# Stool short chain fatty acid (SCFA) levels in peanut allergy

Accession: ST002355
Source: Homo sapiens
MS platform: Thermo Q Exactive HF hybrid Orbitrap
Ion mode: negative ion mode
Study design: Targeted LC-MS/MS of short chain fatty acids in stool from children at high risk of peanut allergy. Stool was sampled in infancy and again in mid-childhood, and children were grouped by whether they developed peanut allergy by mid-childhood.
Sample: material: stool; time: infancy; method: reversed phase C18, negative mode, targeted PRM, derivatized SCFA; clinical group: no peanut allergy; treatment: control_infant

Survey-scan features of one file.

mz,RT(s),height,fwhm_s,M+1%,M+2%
325.901,624,6.0e3,13,-,-
261.919,624,5.4e3,5,-,-
370.141,624,5.4e3,3,-,-
325.079,624,1.3e4,4,-,-
327.218,624,7.7e3,8,-,-
173.118,624,2.5e4,6,-,-
215.051,625,1.8e4,8,-,-
215.165,625,1.6e4,4,-,-
313.175,625,9.3e3,22,-,-
339.181,625,8.6e3,3,-,-
367.907,625,5.9e3,4,-,-
283.153,625,5.1e3,2,-,-
371.190,625,2.1e4,3,23,-
171.831,625,9.8e3,6,-,-
339.127,625,7.0e3,9,-,-
199.133,625,6.4e3,8,-,-
190.014,625,5.6e3,3,-,-
286.970,625,5.3e3,7,-,-
250.047,625,7.5e3,3,-,-
254.906,625,5.9e3,12,-,-
324.943,625,5.5e3,9,-,-
379.080,626,9.6e3,3,-,-
356.162,626,7.2e3,14,-,-
153.932,626,5.1e3,2,-,-
430.928,626,5.2e3,8,-,-
325.289,627,1.4e4,6,-,-
465.102,627,7.8e3,31,-,-
377.141,627,6.1e3,7,-,-
210.983,627,5.5e3,17,-,-
161.913,627,5.5e3,10,-,-
228.994,627,5.4e3,9,-,-
379.922,627,5.3e3,12,-,-
217.144,627,5.6e3,6,-,-
420.168,628,9.9e3,3,-,-
171.831,628,8.3e3,4,-,-
342.873,628,5.1e3,15,-,-
248.080,628,6.7e3,6,-,-
382.861,628,6.0e3,5,-,-
323.900,628,5.4e3,32,-,-
339.909,628,6.6e3,6,-,-
377.273,628,6.2e3,21,-,-
266.910,628,5.7e3,18,-,-
493.224,628,2.3e4,3,36,-
388.879,628,6.0e3,12,-,-
317.892,628,5.6e3,10,-,-
205.087,628,5.5e3,3,-,-
473.115,628,5.5e3,4,-,-
282.950,628,5.3e3,6,-,-
257.103,628,5.3e3,21,-,-
299.186,629,1.2e4,9,-,-
385.169,629,1.3e4,5,-,-
171.831,629,8.8e3,3,-,-
397.223,629,7.5e3,2,-,-
283.155,629,6.3e3,4,-,-
397.116,629,6.2e3,3,-,-
174.914,630,1.2e4,6,-,-
351.218,630,6.4e3,2,-,-
444.891,630,6.2e3,15,-,-
458.862,630,5.4e3,7,-,-
210.983,630,5.5e3,7,-,-
367.907,630,5.4e3,12,-,-
334.121,630,2.7e4,3,22,-
221.082,630,1.2e4,5,-,-
319.155,630,2.1e4,3,-,-
447.127,630,9.4e3,2,-,-
235.861,630,8.2e3,6,-,-
190.014,630,7.8e3,5,-,-
180.929,630,6.6e3,17,-,-
229.937,630,5.7e3,6,-,-
264.909,630,5.3e3,3,-,-
355.122,631,6.1e3,5,-,-
341.196,631,5.6e3,20,-,-
423.162,631,5.3e3,5,-,-
288.953,631,5.2e3,5,-,-
393.136,631,2.6e4,9,-,-
297.062,631,6.8e3,6,-,-
369.138,631,2.8e4,9,-,-
371.190,631,2.7e4,3,-,-
299.129,631,1.1e4,4,-,-
305.918,631,6.6e3,40,-,-
279.180,631,5.1e3,13,-,-
366.875,632,5.7e3,11,-,-
213.055,632,5.4e3,2,-,-
287.223,632,8.4e3,3,-,-
370.141,632,6.5e3,2,-,-
329.143,632,5.4e3,10,-,-
299.160,633,1.5e4,16,-,-
323.150,633,5.7e3,4,-,-
394.139,633,5.5e3,5,-,-
325.289,633,1.5e4,4,-,-
171.831,633,9.0e3,3,-,-
297.245,633,8.9e3,4,-,-
228.994,633,6.7e3,9,-,-
387.115,633,5.6e3,2,-,-
315.833,633,5.5e3,13,-,-
215.092,633,5.2e3,9,-,-
315.154,633,1.3e4,2,-,-
244.154,633,5.6e3,2,-,-
371.107,633,1.6e4,4,-,-
327.144,633,1.3e4,15,-,-
359.171,633,1.2e4,4,-,-
398.126,634,1.0e4,4,-,-
349.166,634,7.1e3,1,-,-
410.170,634,5.8e3,2,-,-
449.123,634,2.8e4,3,21,-
443.106,634,1.2e4,3,-,-
413.073,634,8.5e3,2,-,-
373.104,634,7.2e3,3,-,-
327.218,634,6.2e3,9,-,-
385.880,634,5.5e3,2,-,-
257.176,634,6.0e3,6,-,-
387.876,634,5.3e3,3,-,-
174.914,634,1.1e4,4,-,-
235.861,634,8.2e3,9,-,-
264.909,634,5.5e3,2,-,-
325.080,635,1.6e4,3,-,-
267.106,635,7.0e3,21,-,-
322.904,635,5.3e3,5,-,-
297.061,635,1.3e4,3,-,-
315.155,635,9.9e3,3,-,-
253.903,635,6.1e3,15,-,-
187.873,635,5.2e3,2,-,-
194.905,635,5.1e3,5,-,-
215.165,635,8.3e3,4,-,-
171.831,636,1.0e4,3,-,-
200.919,636,7.1e3,30,-,-
219.845,636,5.2e3,4,-,-
284.925,636,6.4e3,2,-,-
179.034,636,5.1e3,5,-,-
457.184,637,1.6e4,2,-,-
395.190,637,5.6e3,3,-,-
395.178,637,5.3e3,16,-,-
388.879,637,7.4e3,4,-,-
496.321,637,7.9e3,13,-,-
468.897,637,6.5e3,2,-,-
423.162,637,5.4e3,5,-,-
369.906,637,5.3e3,2,-,-
243.124,638,6.1e3,9,-,-
419.076,638,8.5e3,4,-,-
305.918,638,5.8e3,2,-,-
199.097,638,5.7e3,7,-,-
341.060,638,7.4e3,3,-,-
325.901,638,6.8e3,11,-,-
229.937,638,5.7e3,10,-,-
463.896,638,5.3e3,11,-,-
313.116,638,2.1e4,3,-,-
270.089,638,2.0e4,3,-,-
286.096,638,1.9e4,2,-,-
264.909,638,5.7e3,4,-,-
297.064,639,2.2e4,4,-,-
325.082,639,1.3e4,4,-,-
171.831,639,1.1e4,4,-,-
222.886,639,5.9e3,13,-,-
341.160,639,6.1e3,3,-,-
277.906,639,5.6e3,10,-,-
358.861,639,5.5e3,2,-,-
335.896,639,5.4e3,2,-,-
305.118,639,2.1e4,2,-,-
495.318,640,2.7e4,12,-,-
297.047,640,1.9e4,3,-,-
312.136,640,1.1e4,8,-,-
477.154,640,7.2e3,6,-,-
410.170,640,6.2e3,2,-,-
282.950,640,6.2e3,19,-,-
188.951,640,6.0e3,2,-,-
397.223,640,1.4e4,3,-,-
315.058,640,1.3e4,3,-,-
290.197,640,1.2e4,7,-,-
351.218,640,5.5e3,2,-,-
156.894,640,5.4e3,4,-,-
329.143,640,5.2e3,2,-,-
243.160,640,2.1e4,4,-,-
358.178,640,8.0e3,5,-,-
325.078,641,1.4e4,4,-,-
174.914,641,1.1e4,6,-,-
161.913,641,5.9e3,10,-,-
447.079,641,5.5e3,2,-,-
297.060,641,2.5e4,3,-,-
339.181,641,1.3e4,4,-,-
171.831,641,9.4e3,3,-,-
369.174,641,8.9e3,6,-,-
329.233,641,8.5e3,4,-,-
409.133,641,8.3e3,2,-,-
213.022,641,5.9e3,13,-,-
257.139,641,5.4e3,3,-,-
324.943,641,5.1e3,7,-,-
166.050,641,2.8e4,3,-,-
242.875,641,1.1e4,4,-,-
272.597,641,5.5e3,15,-,-
403.878,641,5.4e3,4,-,-
449.119,642,2.2e4,3,-,-
325.289,642,1.7e4,9,-,-
495.099,642,1.5e4,15,-,-
371.103,642,9.5e3,3,-,-
443.103,642,8.0e3,2,-,-
425.096,642,6.9e3,10,-,-
358.141,642,6.5e3,18,-,-
227.038,642,6.1e3,22,-,-
456.146,642,5.9e3,2,-,-
423.161,642,5.7e3,3,-,-
369.906,642,5.7e3,2,-,-
428.114,642,9.0e3,14,-,-
329.160,642,7.6e3,6,-,-
274.960,642,5.6e3,14,-,-
377.158,642,1.4e4,3,-,-
283.155,642,9.2e3,4,-,-
491.087,642,8.1e3,13,-,-
209.921,642,5.9e3,6,-,-
157.086,642,6.4e3,4,-,-
432.865,642,5.7e3,3,-,-
199.097,642,5.7e3,9,-,-
265.181,643,1.8e4,3,-,-
299.186,643,6.1e3,3,-,-
366.875,643,6.6e3,8,-,-
259.816,643,6.2e3,15,-,-
285.207,643,5.3e3,2,-,-
325.080,643,1.6e4,4,-,-
174.914,643,1.2e4,6,-,-
235.861,643,8.6e3,3,-,-
213.149,643,8.1e3,6,-,-
180.929,643,6.4e3,4,-,-
207.976,643,6.1e3,13,-,-
222.911,643,5.8e3,3,-,-
179.034,643,5.5e3,6,-,-
218.934,643,5.2e3,2,-,-
275.906,643,5.2e3,2,-,-
287.906,643,5.1e3,5,-,-
367.147,643,7.8e3,17,-,-
477.154,643,6.8e3,12,-,-
473.115,643,5.3e3,2,-,-
156.924,644,6.3e3,6,-,-
363.869,644,5.4e3,2,-,-
229.937,644,5.2e3,3,-,-
293.179,644,5.9e3,17,-,-
342.873,644,5.8e3,16,-,-
430.928,644,5.7e3,7,-,-
152.022,645,9.7e3,3,-,-
228.994,645,6.5e3,7,-,-
164.046,645,6.3e3,4,-,-
190.014,645,6.1e3,2,-,-
179.902,645,5.6e3,6,-,-
171.831,645,1.2e4,3,-,-
173.828,645,5.2e3,3,-,-
248.080,645,6.9e3,1,-,-
393.141,645,5.6e3,2,-,-
284.925,645,5.2e3,9,-,-
255.151,646,1.7e4,3,-,-
325.288,646,1.5e4,3,-,-
357.156,646,9.5e3,5,-,-
235.990,646,8.8e3,3,-,-
188.907,646,6.8e3,23,-,-
286.970,646,6.7e3,18,-,-
417.112,646,6.6e3,12,-,-
254.906,646,5.9e3,11,-,-
386.165,646,5.5e3,5,-,-
335.148,646,5.7e3,2,-,-
396.146,646,5.4e3,4,-,-
184.895,646,5.3e3,3,-,-
337.185,646,5.3e3,6,-,-
215.165,647,7.2e3,4,-,-
321.904,647,6.2e3,9,-,-
257.103,647,5.5e3,7,-,-
288.901,647,5.3e3,3,-,-
297.062,647,2.8e4,3,-,-
325.080,647,1.4e4,3,-,-
287.223,647,7.9e3,3,-,-
235.862,647,7.7e3,2,-,-
347.010,647,7.1e3,4,-,-
180.929,647,6.2e3,3,-,-
313.116,647,2.7e4,3,-,-
286.096,647,1.9e4,3,-,-
387.115,648,8.2e3,10,-,-
321.207,648,7.3e3,4,-,-
185.118,648,6.7e3,10,-,-
338.198,648,6.1e3,3,-,-
282.936,648,5.3e3,3,-,-
385.939,648,6.2e3,14,-,-
219.845,648,6.2e3,9,-,-
432.865,648,5.7e3,6,-,-
288.094,648,9.2e3,3,-,-
315.181,648,7.7e3,4,-,-
425.162,648,7.1e3,4,-,-
444.891,648,6.6e3,5,-,-
468.897,648,6.2e3,7,-,-
339.909,648,6.2e3,4,-,-
296.125,648,5.8e3,2,-,-
345.207,648,5.1e3,2,-,-
438.874,648,7.1e3,29,-,-
463.896,648,5.5e3,5,-,-
171.831,649,9.8e3,4,-,-
259.816,649,6.4e3,8,-,-
410.170,649,6.0e3,7,-,-
320.871,649,5.1e3,3,-,-
297.062,649,2.4e4,7,-,-
353.143,649,6.8e3,10,-,-
324.943,649,6.4e3,3,-,-
279.955,649,6.0e3,4,-,-
379.922,649,5.7e3,5,-,-
311.071,649,5.2e3,7,-,-
174.914,649,1.1e4,2,-,-
160.915,650,5.4e3,22,-,-
230.909,650,5.3e3,5,-,-
202.918,650,5.2e3,3,-,-
321.153,650,5.2e3,6,-,-
369.906,650,6.8e3,7,-,-
164.046,650,5.2e3,5,-,-
411.134,650,6.7e3,14,-,-
482.205,651,1.4e4,3,-,-
235.992,651,6.5e3,3,-,-
323.150,651,1.3e4,5,-,-
190.014,651,9.1e3,3,-,-
264.909,651,6.2e3,4,-,-
449.150,651,1.5e4,3,-,-
395.178,651,5.1e3,3,-,-
156.066,651,5.3e3,7,-,-
275.906,651,5.2e3,5,-,-
483.333,652,2.5e4,2,29,-
369.174,652,5.8e3,8,-,-
325.080,652,1.4e4,8,-,-
174.914,652,1.1e4,6,-,-
235.861,652,8.3e3,8,-,-
360.858,652,5.8e3,2,-,-
267.106,652,5.2e3,8,-,-
157.086,652,5.1e3,4,-,-
237.071,653,8.1e3,2,-,-
444.891,653,6.5e3,3,-,-
382.861,653,5.2e3,9,-,-
343.080,653,1.3e4,3,-,-
248.080,653,6.4e3,3,-,-
252.883,653,6.2e3,3,-,-
458.862,653,5.8e3,1,-,-
299.063,654,9.4e3,3,-,-
272.044,654,8.9e3,2,-,-
190.014,654,5.9e3,3,-,-
299.186,654,5.5e3,3,-,-
187.133,654,2.8e4,4,-,-
207.051,654,5.5e3,2,-,-
351.124,654,1.3e4,3,-,-
375.182,655,5.8e3,3,-,-
173.828,655,5.3e3,6,-,-
305.118,655,1.3e4,3,-,-
353.143,655,7.3e3,2,-,-
356.924,655,6.1e3,3,-,-
322.893,655,5.4e3,3,-,-
366.875,655,5.3e3,4,-,-
171.831,655,1.1e4,6,-,-
254.906,655,5.8e3,6,-,-
322.904,655,5.4e3,3,-,-
317.830,655,5.1e3,2,-,-
287.223,656,5.4e3,5,-,-
174.996,656,1.1e4,10,-,-
386.165,656,5.5e3,4,-,-
482.205,657,1.3e4,2,-,-
230.909,657,5.4e3,2,-,-
157.086,657,5.6e3,2,-,-
481.042,657,5.4e3,2,-,-
343.140,657,5.4e3,3,-,-
174.914,657,9.9e3,2,-,-
171.831,658,1.0e4,2,-,-
